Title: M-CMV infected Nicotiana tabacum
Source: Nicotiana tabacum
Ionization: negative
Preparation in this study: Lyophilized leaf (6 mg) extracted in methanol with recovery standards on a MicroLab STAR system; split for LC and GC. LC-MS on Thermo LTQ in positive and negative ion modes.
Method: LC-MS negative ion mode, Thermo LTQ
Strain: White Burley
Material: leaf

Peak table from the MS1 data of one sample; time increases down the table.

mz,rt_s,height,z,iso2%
391.3,323,1.4e3,-,-
402.2,323,1.4e3,-,-
239.3,324,5.8e3,-,-
328.6,324,4.2e3,-,-
894.6,324,4.2e3,-,-
657.0,324,2.5e3,-,-
750.7,324,2.5e3,-,-
114.1,324,2.4e3,-,-
287.3,324,2.0e3,-,-
240.4,324,1.7e3,-,-
408.1,324,1.6e3,-,-
911.3,324,1.4e3,-,-
478.7,324,1.3e3,-,-
431.4,324,5.0e3,-,-
701.6,324,4.8e3,-,-
774.4,324,3.5e3,-,-
211.2,324,2.5e3,-,-
338.5,324,2.5e3,-,-
495.5,324,2.5e3,-,-
467.4,324,2.2e3,-,-
588.5,324,1.9e3,-,-
684.5,324,1.9e3,-,-
803.2,324,1.8e3,-,-
501.6,324,1.7e3,-,-
685.5,324,1.5e3,-,-
599.4,324,1.3e3,-,-
579.6,324,1.2e3,-,-
392.9,325,5.5e3,-,-
301.3,325,3.7e3,-,-
776.6,325,3.3e3,-,-
314.3,325,2.8e3,-,-
700.5,325,2.5e3,-,-
288.4,325,1.9e3,-,-
487.4,325,1.8e3,-,-
630.6,325,1.8e3,-,-
905.0,325,1.7e3,-,-
537.6,325,1.5e3,-,-
113.0,325,4.7e3,-,-
910.1,325,3.4e3,-,-
223.2,325,3.0e3,-,-
222.2,325,2.1e3,-,-
944.7,325,1.5e3,-,-
483.5,325,1.4e3,-,-
363.5,325,1.3e3,-,-
463.6,325,1.1e3,-,-
237.2,325,1.1e3,-,-
589.9,325,9.1e2,-,-
396.6,325,4.6e3,-,-
844.2,325,3.9e3,-,-
688.4,325,3.1e3,-,-
594.9,325,2.9e3,-,-
607.8,325,2.8e3,-,-
315.4,325,2.4e3,-,-
628.7,325,2.1e3,-,-
977.7,325,2.1e3,-,-
783.7,325,1.7e3,-,-
496.7,325,1.7e3,-,-
787.9,325,1.0e3,-,-
609.1,326,2.8e3,-,-
465.6,326,2.2e3,-,-
732.7,326,2.0e3,-,-
657.9,326,5.4e3,-,-
334.5,326,4.7e3,-,-
663.8,326,4.4e3,-,-
771.4,326,3.8e3,-,-
606.8,326,3.7e3,-,-
835.6,326,3.5e3,-,-
707.4,326,2.1e3,-,-
751.7,326,2.0e3,-,-
529.6,326,2.0e3,-,-
643.7,326,1.9e3,-,-
720.6,327,4.6e3,1,-
659.0,327,4.3e3,-,-
637.8,327,4.3e3,-,-
295.4,327,3.5e3,-,-
413.5,327,2.7e3,-,-
857.7,327,2.6e3,-,-
361.4,327,2.5e3,-,-
527.5,327,2.4e3,-,-
174.1,327,2.2e3,-,-
916.4,327,2.1e3,-,-
640.6,327,2.1e3,-,-
973.5,327,2.1e3,1,-
209.2,327,2.0e3,-,-
624.0,327,1.8e3,-,-
425.4,327,1.6e3,-,-
342.4,327,1.6e3,-,-
836.9,327,1.4e3,-,-
439.2,327,1.4e3,-,-
566.7,327,1.0e3,-,-
282.5,327,5.0e3,-,-
381.4,327,3.9e3,-,-
484.7,327,3.0e3,-,-
611.2,327,2.4e3,-,-
689.8,327,1.8e3,-,-
822.9,327,1.4e3,-,-
195.1,327,1.1e3,-,-
638.7,328,5.8e3,1,-
511.5,328,4.1e3,-,-
380.3,328,3.2e3,-,-
627.6,328,2.6e3,-,-
435.5,328,2.5e3,-,-
429.1,328,2.1e3,-,-
229.1,328,2.1e3,-,-
945.6,328,2.0e3,-,-
731.0,328,1.9e3,-,-
896.3,328,1.7e3,-,-
232.1,328,1.1e3,-,-
668.8,328,4.0e3,-,-
678.4,328,3.9e3,1,-
689.3,328,3.7e3,1,-
464.2,328,3.3e3,-,-
263.3,328,3.0e3,-,-
335.4,328,2.6e3,-,-
379.3,328,2.6e3,-,-
384.3,328,2.4e3,-,-
198.2,328,2.4e3,-,-
930.2,328,2.1e3,-,-
912.1,328,1.0e3,-,-
301.4,329,4.7e3,-,-
681.1,329,4.1e3,-,-
889.1,329,4.0e3,-,-
692.4,329,3.7e3,-,-
226.3,329,3.5e3,-,-
699.6,329,3.0e3,-,-
694.5,329,2.7e3,-,-
515.7,329,2.6e3,-,-
658.6,329,2.6e3,-,-
553.5,329,2.3e3,-,-
957.4,329,2.2e3,-,-
836.5,329,1.8e3,-,-
625.2,329,1.6e3,-,-
354.2,329,2.2e3,-,-
382.7,329,2.2e3,-,-
733.7,329,1.9e3,-,-
98.1,329,1.7e3,-,-
142.2,329,1.6e3,-,-
247.3,329,1.4e3,-,-
706.0,329,1.3e3,-,-
564.8,329,3.5e3,-,-
616.6,329,2.5e3,-,-
550.7,329,2.4e3,-,-
587.7,329,2.1e3,-,-
589.9,329,1.7e3,-,-
906.4,329,1.5e3,-,-
107.9,329,1.3e3,-,-
439.7,329,1.3e3,-,-
651.9,330,3.3e3,-,-
722.0,330,2.9e3,-,-
958.4,330,2.1e3,-,-
497.5,330,2.0e3,-,-
641.0,330,1.9e3,-,-
683.9,330,1.7e3,-,-
708.1,330,1.7e3,-,-
898.4,330,1.6e3,-,-
806.6,330,2.7e3,-,-
783.8,330,2.6e3,-,-
690.8,330,2.5e3,-,-
385.9,330,2.2e3,-,-
424.5,330,2.0e3,-,-
672.9,330,1.7e3,-,-
178.1,330,1.2e3,-,-
371.3,331,4.2e3,-,-
594.8,331,3.4e3,-,-
695.5,331,3.3e3,-,-
685.0,331,2.8e3,-,-
349.5,331,2.5e3,-,-
160.2,331,2.1e3,-,-
258.5,331,1.9e3,-,-
792.6,331,1.8e3,-,-
565.7,331,1.7e3,-,-
316.6,331,1.3e3,-,-
555.5,331,5.6e3,-,-
951.4,331,4.9e3,1,-
644.0,331,3.0e3,-,-
807.6,331,3.0e3,-,-
687.3,331,2.7e3,-,-
673.8,331,2.6e3,-,-
671.0,331,2.5e3,-,-
466.6,331,2.0e3,-,-
617.6,331,1.4e3,-,-
787.4,331,1.3e3,-,-
943.0,331,1.3e3,-,-
796.8,331,1.1e3,-,-
610.6,332,5.1e3,-,-
423.4,332,4.4e3,-,-
374.4,332,4.2e3,-,-
394.1,332,3.7e3,-,-
830.4,332,3.7e3,-,-
144.3,332,3.3e3,-,-
693.5,332,2.9e3,-,-
656.4,332,2.8e3,-,-
429.3,332,2.6e3,-,-
805.6,332,2.2e3,-,-
128.1,332,2.0e3,-,-
933.4,332,1.9e3,-,-
376.4,332,1.8e3,-,-
493.5,332,1.7e3,-,-
741.9,332,1.1e3,-,-
546.9,332,5.4e3,1,-
